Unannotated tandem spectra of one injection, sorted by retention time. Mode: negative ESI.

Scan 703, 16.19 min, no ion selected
above 70% of base peak: [872.400 898.700 845.400 873.700]
30-70%: [710.700 833.100 891.900 776.900 825.700 829.400 789.400 809.400 904.500 744.400 704.600 740.700 764.300 770.500 780.500 865.700]

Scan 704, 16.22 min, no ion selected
above 70% of base peak: [872.500 898.600]
30-70%: [760.700 788.600 873.800 874.200 732.600 771.300 879.900 751.300 841.200 843.500 906.100 869.800 886.200 722.500 781.200 813.800 896.200 768.900]

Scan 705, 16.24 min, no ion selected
above 70% of base peak: [872.500 788.800]
30-70%: [829.400 726.700 858.200 720.600 868.200 865.700 917.000 706.800 723.100 760.400 769.200 838.200 736.700 744.100 778.000 841.800 707.900 894.200]

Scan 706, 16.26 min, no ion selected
above 70% of base peak: [872.400 814.600 873.600 899.800]
30-70%: [901.100 849.600 859.500 886.900 731.900 784.600 817.000 839.600 754.300 833.200 771.900 830.600 823.300 852.100 774.300 885.800]

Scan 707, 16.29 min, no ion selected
above 70% of base peak: [874.300 872.700 872.200 902.500 898.400]
30-70%: [886.300 916.900 750.100 730.200 746.500 817.900 888.200 732.600 779.000 710.000 870.600 880.700 756.300 782.600 907.000]

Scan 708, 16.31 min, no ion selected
above 70% of base peak: [870.700 872.800 872.200 873.400]
30-70%: [895.300 763.800 885.300 919.100 721.100 757.400 794.100 773.800 780.200 800.100 869.000 879.000 741.300 806.400 826.500 797.600]

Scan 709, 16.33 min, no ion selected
above 70% of base peak: [872.200 874.000 873.300]
30-70%: [898.700 788.300 899.200 878.400 841.400 881.300 772.400 880.200 828.700 723.400 897.600 917.600 725.900 777.200 732.400 863.800 916.500]

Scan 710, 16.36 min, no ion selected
above 70% of base peak: [873.600 873.000 872.500 832.900]
30-70%: [901.400 819.900 842.400 908.900 721.900 911.400 753.500 731.000 779.800 747.200 822.600 875.100 895.200 807.200 848.800 718.300]

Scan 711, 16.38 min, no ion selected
above 70% of base peak: [873.500 758.200 874.500 789.800 872.000 872.600]
30-70%: [795.000 811.100 774.800 775.900 916.300 863.600 887.500 713.300 732.200 804.800 818.600 886.300 831.400 900.200]

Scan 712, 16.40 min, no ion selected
above 70% of base peak: [755.000 873.900 808.000 882.300 789.500 838.500 901.200 773.500 907.600 769.500 796.900 726.800 795.800 869.400 875.900 917.500 865.900 704.400 753.200 831.100]

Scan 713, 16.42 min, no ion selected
above 70% of base peak: [789.400 753.600 873.100 872.500 788.500 873.700]
30-70%: [732.600 843.300 739.000 748.000 869.700 886.000 774.200 816.900 716.300 820.800 833.300 895.900 722.600 781.600]

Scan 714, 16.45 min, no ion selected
above 70% of base peak: [789.500 788.400 870.800 844.200 873.000 872.500 717.400 729.800 736.200 851.400 772.500 874.100 756.100 806.200 847.900 746.100 835.200 822.700 867.800 900.600]

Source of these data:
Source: Homo sapiens
Material: mammary epithelial stem-like cells
Strain: hMEC FL2
Method: NL87 scan
Title: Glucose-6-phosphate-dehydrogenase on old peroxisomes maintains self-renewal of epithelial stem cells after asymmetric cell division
